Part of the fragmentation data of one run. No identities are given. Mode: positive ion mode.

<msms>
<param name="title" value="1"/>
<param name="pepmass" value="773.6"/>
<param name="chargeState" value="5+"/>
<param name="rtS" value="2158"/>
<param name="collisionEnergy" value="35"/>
<mz_values>753.4 754.0 904.9 924.1 929.7 930.4 934.9 937.2 938.2 941.3 942.0</mz_values>
<intensity_values>66 33 50 33 204 80 52 47 61 247 999</intensity_values>
</msms>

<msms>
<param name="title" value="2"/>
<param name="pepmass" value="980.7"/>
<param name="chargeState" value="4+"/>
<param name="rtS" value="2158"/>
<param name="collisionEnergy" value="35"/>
<mz_values>923.4 927.3 929.4 930.8 934.0 934.8 937.4 946.7 951.1 952.0 955.8 958.9 961.1 962.3 1144.7 1147.7 1154.1 1183.4 1198.0 1206.6 1207.4 1210.7 1211.5 1212.3 1215.6 1216.6 1219.4 1221.1 1241.0 1258.8 1264.8 1266.3 1268.5 1269.3 1274.0 1274.8</mz_values>
<intensity_values>269 259 139 258 904 477 153 137 404 267 599 290 139 155 162 151 657 215 161 326 299 236 139 236 783 999 157 183 136 222 261 141 190 210 894 610</intensity_values>
</msms>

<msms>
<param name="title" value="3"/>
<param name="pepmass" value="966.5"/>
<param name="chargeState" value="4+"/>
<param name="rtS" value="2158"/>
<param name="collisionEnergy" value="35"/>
<mz_values>904.9 905.6 912.8 915.7 919.7 920.4 922.6 929.8 934.4 937.5 940.6 941.3 944.1 946.2 948.9 950.8 951.7 1132.3 1154.6 1170.1 1174.2 1177.2 1183.2 1188.0 1195.7 1202.1 1205.6 1206.7 1207.6 1215.8 1216.6 1217.8 1229.7 1255.1 1256.1 1256.9</mz_values>
<intensity_values>179 199 228 147 789 375 245 194 287 247 174 320 287 215 158 320 171 135 389 226 293 140 154 146 184 192 148 227 369 673 999 232 192 677 290 196</intensity_values>
</msms>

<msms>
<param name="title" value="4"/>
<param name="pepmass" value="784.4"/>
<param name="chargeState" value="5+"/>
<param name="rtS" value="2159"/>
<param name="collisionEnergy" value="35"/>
<mz_values>765.2 938.4 943.8 944.6 949.0 951.8 952.6 955.4 956.2</mz_values>
<intensity_values>45 50 124 118 46 42 43 72 999</intensity_values>
</msms>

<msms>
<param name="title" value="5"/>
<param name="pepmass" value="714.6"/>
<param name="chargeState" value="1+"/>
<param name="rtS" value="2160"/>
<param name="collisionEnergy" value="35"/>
<mz_values>534.5 573.5 574.5 696.4</mz_values>
<intensity_values>160 164 67 999</intensity_values>
</msms>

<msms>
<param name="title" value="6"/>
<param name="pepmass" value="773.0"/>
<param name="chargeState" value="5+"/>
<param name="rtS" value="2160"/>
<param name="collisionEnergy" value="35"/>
<mz_values>753.8 905.4 924.2 929.7 930.5 937.8 938.4 941.1 941.9</mz_values>
<intensity_values>66 32 43 175 79 31 69 62 999</intensity_values>
</msms>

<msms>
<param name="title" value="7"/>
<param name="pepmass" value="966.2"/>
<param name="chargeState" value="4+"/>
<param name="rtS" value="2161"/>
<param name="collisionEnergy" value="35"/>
<mz_values>905.2 913.1 915.7 919.9 920.8 922.6 934.4 937.5 941.2 941.9 944.3 946.6 948.4 950.7 951.4 1153.9 1170.4 1182.4 1183.4 1193.4 1194.8 1196.1 1200.4 1201.7 1202.7 1206.2 1207.1 1211.1 1216.0 1216.9 1222.9 1229.6 1235.0 1250.1 1255.0 1255.8</mz_values>
<intensity_values>148 180 183 692 211 104 155 153 281 352 197 106 113 131 188 188 131 160 156 140 112 104 106 152 139 128 279 119 999 672 102 105 153 144 363 291</intensity_values>
</msms>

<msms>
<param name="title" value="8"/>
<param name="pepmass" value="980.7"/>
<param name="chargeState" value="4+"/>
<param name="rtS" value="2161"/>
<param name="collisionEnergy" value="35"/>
<mz_values>909.3 912.1 923.3 927.3 930.0 933.7 934.4 944.5 948.6 950.6 951.6 956.0 962.1 1154.1 1161.4 1182.9 1201.1 1201.9 1206.7 1207.6 1210.2 1212.3 1215.7 1216.4 1217.5 1224.9 1225.8 1249.3 1258.5 1259.6 1265.1 1268.0 1269.3 1273.8 1274.6 1275.5</mz_values>
<intensity_values>192 195 204 329 280 210 770 160 210 256 283 661 256 299 141 130 140 129 385 287 142 221 558 999 246 127 147 150 137 186 150 263 310 308 872 155</intensity_values>
</msms>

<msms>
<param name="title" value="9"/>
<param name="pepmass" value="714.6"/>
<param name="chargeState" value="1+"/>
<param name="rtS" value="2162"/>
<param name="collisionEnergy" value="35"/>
<mz_values>534.4 573.5 574.6 696.4</mz_values>
<intensity_values>176 151 56 999</intensity_values>
</msms>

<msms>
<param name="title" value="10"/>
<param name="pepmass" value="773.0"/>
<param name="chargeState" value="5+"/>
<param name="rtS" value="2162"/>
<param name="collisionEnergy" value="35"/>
<mz_values>753.4 754.0 905.0 905.8 929.8 930.6 934.3 935.2 938.1 941.6 942.3</mz_values>
<intensity_values>83 75 74 49 312 57 46 36 99 999 830</intensity_values>
</msms>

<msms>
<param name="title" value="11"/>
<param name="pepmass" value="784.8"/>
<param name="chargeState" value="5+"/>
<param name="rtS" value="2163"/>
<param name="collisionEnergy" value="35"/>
<mz_values>765.0 919.3 938.1 943.6 944.4 949.0 951.2 952.0 952.8 955.4 956.2</mz_values>
<intensity_values>60 34 35 54 179 30 30 36 67 55 999</intensity_values>
</msms>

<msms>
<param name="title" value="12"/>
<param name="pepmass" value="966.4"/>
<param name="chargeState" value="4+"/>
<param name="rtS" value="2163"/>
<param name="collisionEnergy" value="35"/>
<mz_values>901.5 905.0 905.8 912.7 919.6 920.3 934.7 937.6 941.6 942.3 944.5 950.9 951.9 1153.8 1154.8 1160.8 1168.3 1174.1 1183.7 1192.9 1193.9 1201.2 1202.1 1206.1 1207.1 1210.0 1216.0 1216.8 1217.6 1231.1 1234.9 1238.7 1240.0 1249.6 1254.8 1255.8</mz_values>
<intensity_values>105 260 129 191 274 639 148 100 522 205 177 398 127 167 240 148 98 146 209 205 245 271 141 112 296 149 999 513 232 96 101 136 132 212 573 390</intensity_values>
</msms>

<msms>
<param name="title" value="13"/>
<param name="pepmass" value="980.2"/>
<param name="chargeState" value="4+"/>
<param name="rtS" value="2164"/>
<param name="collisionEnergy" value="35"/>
<mz_values>905.0 929.4 930.6 934.0 934.8 943.6 949.4 951.2 952.0 955.4 956.1 957.1 961.7 1148.6 1154.0 1183.7 1201.5 1202.3 1206.0 1206.8 1207.7 1210.4 1211.5 1212.6 1215.6 1216.3 1217.0 1217.8 1225.3 1257.6 1258.4 1267.8 1268.7 1273.6 1274.3 1275.1</mz_values>
<intensity_values>136 186 232 390 451 127 157 270 140 166 381 246 130 135 317 117 156 137 140 532 305 115 199 237 478 999 305 187 150 110 155 157 258 238 563 179</intensity_values>
</msms>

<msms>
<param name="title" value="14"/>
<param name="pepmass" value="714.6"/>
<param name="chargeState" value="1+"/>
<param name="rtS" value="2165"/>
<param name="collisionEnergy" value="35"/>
<mz_values>534.5 573.5 574.5 696.4</mz_values>
<intensity_values>158 151 46 999</intensity_values>
</msms>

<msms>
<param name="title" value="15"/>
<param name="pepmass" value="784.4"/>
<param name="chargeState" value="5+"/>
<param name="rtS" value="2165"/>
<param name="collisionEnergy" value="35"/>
<mz_values>765.0 765.9 919.1 919.7 920.7 931.1 938.0 943.7 944.4 945.0 945.8 948.9 950.1 951.3 951.9 952.7 955.8 956.5</mz_values>
<intensity_values>205 36 63 55 32 34 85 171 209 63 36 131 39 40 85 97 986 999</intensity_values>
</msms>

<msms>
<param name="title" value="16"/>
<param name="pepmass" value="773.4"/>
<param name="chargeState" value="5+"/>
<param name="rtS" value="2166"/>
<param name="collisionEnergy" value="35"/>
<mz_values>753.7 904.7 924.3 929.3 930.0 934.7 935.5 938.0 941.5 942.3</mz_values>
<intensity_values>110 54 51 68 202 61 30 85 999 535</intensity_values>
</msms>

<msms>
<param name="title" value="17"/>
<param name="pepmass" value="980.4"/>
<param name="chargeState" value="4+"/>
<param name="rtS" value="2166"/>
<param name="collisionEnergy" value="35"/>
<mz_values>910.1 923.2 927.3 930.0 934.1 934.9 944.7 948.8 949.7 950.5 955.2 956.2 958.0 961.8 1144.7 1153.6 1154.4 1173.8 1183.1 1197.4 1201.5 1202.7 1206.2 1207.1 1210.6 1212.3 1215.8 1216.6 1225.6 1234.6 1242.6 1258.7 1265.1 1267.9 1274.2 1274.9</mz_values>
<intensity_values>98 94 133 196 648 327 172 199 79 90 141 435 87 126 166 116 120 128 98 109 290 89 224 283 135 136 425 999 102 86 93 158 120 104 477 368</intensity_values>
</msms>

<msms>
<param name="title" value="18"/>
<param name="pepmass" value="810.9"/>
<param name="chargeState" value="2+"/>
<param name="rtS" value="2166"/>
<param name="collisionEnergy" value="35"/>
<mz_values>665.9 666.6 679.9 680.6 681.5 722.6 727.7 728.5 736.6 737.5 788.1 789.0 792.9 793.7 994.5 1065.6 1066.6 1164.6 1165.6 1166.7 1221.6 1222.5</mz_values>
<intensity_values>157 111 440 502 34 167 66 35 999 207 187 58 50 85 61 66 71 208 124 39 62 56</intensity_values>
</msms>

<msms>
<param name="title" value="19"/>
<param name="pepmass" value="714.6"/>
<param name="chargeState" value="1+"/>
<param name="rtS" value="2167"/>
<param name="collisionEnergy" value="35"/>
<mz_values>516.5 534.5 573.5 574.5 696.3</mz_values>
<intensity_values>31 160 171 64 999</intensity_values>
</msms>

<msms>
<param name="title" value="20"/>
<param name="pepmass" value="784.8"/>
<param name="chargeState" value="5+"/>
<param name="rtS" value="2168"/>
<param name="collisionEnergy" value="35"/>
<mz_values>765.0 919.3 943.8 944.6 948.8 951.4 952.3 955.4 956.3</mz_values>
<intensity_values>60 38 99 147 40 30 47 97 999</intensity_values>
</msms>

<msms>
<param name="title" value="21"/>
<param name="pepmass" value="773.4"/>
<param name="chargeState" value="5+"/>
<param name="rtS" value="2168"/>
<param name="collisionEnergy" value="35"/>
<mz_values>753.3 753.9 904.9 929.9 930.6 934.7 937.2 938.2 941.0 941.8 942.7</mz_values>
<intensity_values>31 73 42 198 48 44 50 79 40 999 159</intensity_values>
</msms>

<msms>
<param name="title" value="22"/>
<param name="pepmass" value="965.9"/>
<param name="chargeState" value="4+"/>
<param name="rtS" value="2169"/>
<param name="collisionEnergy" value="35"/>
<mz_values>902.5 904.6 906.5 912.9 915.3 919.8 920.5 930.2 934.7 941.0 941.8 943.5 951.1 1144.4 1145.3 1147.6 1154.0 1192.4 1201.4 1206.7 1207.6 1209.8 1211.7 1215.8 1216.4 1217.3 1218.5 1230.0 1231.0 1235.1 1238.6 1239.6 1246.3 1249.5 1255.0 1255.7</mz_values>
<intensity_values>243 288 160 182 224 769 525 241 302 166 810 226 189 189 145 162 580 179 351 530 222 167 239 528 999 646 166 145 160 164 143 208 250 296 542 780</intensity_values>
</msms>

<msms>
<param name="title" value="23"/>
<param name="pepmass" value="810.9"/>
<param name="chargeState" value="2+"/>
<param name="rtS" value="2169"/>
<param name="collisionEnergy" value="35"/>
<mz_values>308.3 421.4 626.5 666.1 671.6 680.2 681.6 722.7 723.5 727.7 728.5 736.4 737.2 788.2 788.9 793.2 794.1 994.6 1065.6 1066.7 1164.6 1165.6 1166.7 1221.7 1222.6</mz_values>
<intensity_values>48 32 33 289 52 999 45 261 60 68 65 805 772 135 31 45 55 61 133 52 215 150 61 132 73</intensity_values>
</msms>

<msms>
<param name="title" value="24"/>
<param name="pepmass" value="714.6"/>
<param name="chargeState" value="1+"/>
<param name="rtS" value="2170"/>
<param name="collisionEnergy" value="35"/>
<mz_values>534.5 573.5 574.6 696.4</mz_values>
<intensity_values>174 170 60 999</intensity_values>
</msms>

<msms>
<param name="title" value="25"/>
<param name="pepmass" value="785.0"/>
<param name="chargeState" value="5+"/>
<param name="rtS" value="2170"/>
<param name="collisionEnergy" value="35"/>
<mz_values>765.0 919.2 943.7 944.4 949.1 952.1 955.5 956.3</mz_values>
<intensity_values>103 34 135 136 39 40 218 999</intensity_values>
</msms>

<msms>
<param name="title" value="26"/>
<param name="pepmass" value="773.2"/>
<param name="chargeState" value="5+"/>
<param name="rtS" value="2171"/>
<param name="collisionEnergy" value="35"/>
<mz_values>730.6 753.4 754.3 895.0 905.1 923.8 929.8 930.9 934.5 935.2 938.1 938.9 941.5 942.3 943.3</mz_values>
<intensity_values>38 124 43 34 92 48 407 57 82 46 104 37 999 950 35</intensity_values>
</msms>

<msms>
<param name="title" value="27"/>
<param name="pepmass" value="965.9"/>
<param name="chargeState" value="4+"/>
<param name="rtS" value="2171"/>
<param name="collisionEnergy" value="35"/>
<mz_values>876.8 897.9 905.4 907.3 912.7 919.8 920.5 930.2 930.8 934.7 937.6 938.6 941.4 942.3 944.1 950.5 951.4 1153.8 1154.6 1155.8 1170.3 1182.9 1193.3 1196.5 1201.4 1202.2 1206.5 1207.5 1209.8 1215.9 1217.0 1240.4 1245.7 1249.3 1254.8 1255.7</mz_values>
<intensity_values>166 150 145 98 153 500 455 172 132 181 145 181 741 270 113 170 144 196 182 103 115 117 168 145 156 113 454 199 167 760 999 124 106 180 321 449</intensity_values>
</msms>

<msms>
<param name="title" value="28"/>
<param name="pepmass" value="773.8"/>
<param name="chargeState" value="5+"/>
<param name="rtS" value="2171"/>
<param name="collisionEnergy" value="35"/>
<mz_values>753.7 904.9 905.6 924.2 929.6 930.3 935.0 937.6 938.4 941.2 941.9 943.1</mz_values>
<intensity_values>103 39 30 42 181 99 31 64 56 110 999 49</intensity_values>
</msms>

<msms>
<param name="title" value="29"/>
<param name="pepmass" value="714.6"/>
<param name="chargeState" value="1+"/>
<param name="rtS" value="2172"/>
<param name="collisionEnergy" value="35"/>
<mz_values>534.4 573.5 574.6 696.4</mz_values>
<intensity_values>169 170 67 999</intensity_values>
</msms>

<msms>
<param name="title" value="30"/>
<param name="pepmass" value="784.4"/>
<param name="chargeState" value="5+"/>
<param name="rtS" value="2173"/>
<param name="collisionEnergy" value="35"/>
<mz_values>764.9 919.3 938.7 943.8 944.5 948.8 951.2 952.4 955.6 956.2</mz_values>
<intensity_values>78 49 31 128 98 49 37 54 153 999</intensity_values>
</msms>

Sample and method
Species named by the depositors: Glycine max
Acquired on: LTQ-FT (Thermo Fisher Scientific)
Sample: tissue: green seed; organism: Glycine max; cultivar: Kamogawashichiri
Project: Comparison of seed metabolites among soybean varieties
